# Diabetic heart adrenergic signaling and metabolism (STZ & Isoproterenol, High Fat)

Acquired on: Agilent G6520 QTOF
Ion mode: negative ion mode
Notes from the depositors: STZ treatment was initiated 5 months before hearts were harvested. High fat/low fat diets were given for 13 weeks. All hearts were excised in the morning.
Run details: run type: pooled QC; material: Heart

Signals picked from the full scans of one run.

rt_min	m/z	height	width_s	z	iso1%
1.48	627.508	7.9e3	51	-	-
1.51	767.515	2.9e4	69	-	-
1.51	628.504	7.6e3	53	-	-
1.54	626.504	1.8e4	50	-	-
1.58	766.511	6.2e4	69	-	-
1.58	774.516	4.0e4	56	1	51
1.58	590.529	5.1e3	21	1	44
1.59	768.518	9.2e3	69	-	-
1.64	122.960	5.5e3	14	-	-
1.89	626.322	3.2e4	20	1	37
1.89	556.301	2.2e4	20	1	31
1.89	578.314	1.7e4	24	1	43
1.89	671.243	1.6e4	19	1	39
1.89	530.281	1.3e4	23	1	30
1.89	480.290	6.0e3	21	-	-
1.91	628.307	2.6e4	20	1	35
1.91	554.315	2.4e4	21	1	30
1.91	461.271	1.3e4	20	-	-
1.91	582.340	8.6e3	18	1	37
1.91	598.293	6.9e3	19	-	-
1.91	433.220	6.5e3	21	-	-
1.93	697.270	1.1e4	16	1	40
1.93	437.238	1.1e4	20	1	31
1.93	409.219	1.1e4	19	1	23
1.93	481.217	1.0e4	19	1	30
1.93	552.292	9.3e3	22	1	40
1.93	575.305	5.6e3	23	-	-
1.94	415.285	2.5e4	20	1	28
1.94	604.291	1.6e4	22	1	36
1.94	435.234	6.3e3	19	-	-
1.96	995.977	2.3e4	19	-	-
1.98	701.476	5.8e3	9	1	39
1.99	309.210	3.0e4	16	1	24
1.99	59.010	2.4e4	20	1	3
1.99	327.218	2.3e4	17	1	26
1.99	695.286	1.7e4	18	1	44
1.99	277.109	9.5e3	19	-	-
2.01	413.273	3.1e4	20	1	27
2.01	283.249	1.5e4	18	1	20
2.01	590.529	1.3e4	18	1	44
2.01	389.245	1.2e4	18	1	29
2.01	603.294	8.7e3	20	-	-
2.01	463.284	5.6e3	22	1	41
2.01	996.980	5.5e3	18	1	24
2.01	417.269	5.3e3	13	-	-
2.03	279.220	1.4e5	16	1	19
2.03	281.235	1.1e5	17	1	20
2.03	446.174	5.5e3	19	-	-
2.06	303.219	8.6e3	16	1	25
2.06	305.234	6.9e3	17	-	-
2.06	331.250	6.6e3	15	-	-
2.07	336.312	3.3e4	13	1	30
2.07	602.289	2.5e4	22	-	-
2.07	121.033	1.9e4	15	1	10
2.07	445.169	1.9e4	19	-	-
2.07	473.201	8.8e3	19	1	34
2.07	285.209	6.2e3	13	1	30
2.09	329.235	1.3e4	15	1	26
2.11	255.220	5.8e4	16	1	20
2.11	405.139	1.0e4	14	1	36
2.11	253.205	7.0e3	13	1	19
2.12	641.547	7.1e3	11	-	-
2.12	461.338	6.3e3	8	1	37
2.14	223.017	4.0e4	14	1	21
2.14	239.048	3.7e4	14	1	21
2.14	165.031	3.5e4	15	1	16
2.14	846.590	1.1e4	15	1	49
2.14	149.001	1.0e4	12	-	-
2.14	725.509	1.0e4	6	1	51
2.14	297.033	8.6e3	14	1	26
2.14	650.548	6.6e3	16	-	-
2.16	848.573	9.1e3	7	-	-
2.17	766.511	1.7e5	21	1	47
2.17	774.516	1.4e5	22	1	49
2.17	822.549	6.0e4	14	1	50
2.17	626.505	5.4e4	7	-	-
2.17	391.242	2.2e4	9	1	21
2.17	389.230	1.5e4	7	-	-
2.17	792.528	1.2e4	21	1	51
2.17	796.533	1.1e4	14	1	49
2.17	790.518	8.0e3	5	1	54
2.17	258.062	5.8e3	16	1	12
2.19	393.252	1.1e4	8	1	23
2.19	421.128	7.4e3	26	1	29
2.21	677.483	4.2e4	5	-	-
2.21	703.479	4.0e4	9	1	47
2.21	678.496	1.9e4	4	-	-
2.21	279.030	6.2e3	15	1	13
2.22	682.564	1.9e4	14	1	46
2.22	679.493	1.8e4	6	1	45
2.22	577.320	9.5e3	13	-	-
2.24	1091.205	1.9e5	12	1	72
2.24	1089.206	1.4e5	12	1	103
2.24	790.528	5.3e3	8	-	-
2.27	627.454	1.0e5	8	1	41
2.27	659.461	5.6e3	10	1	48
2.32	955.940	4.2e5	14	1	19
2.32	653.467	2.7e5	9	1	42
2.32	614.505	3.1e4	11	1	40
2.32	119.029	1.4e4	385	1	8
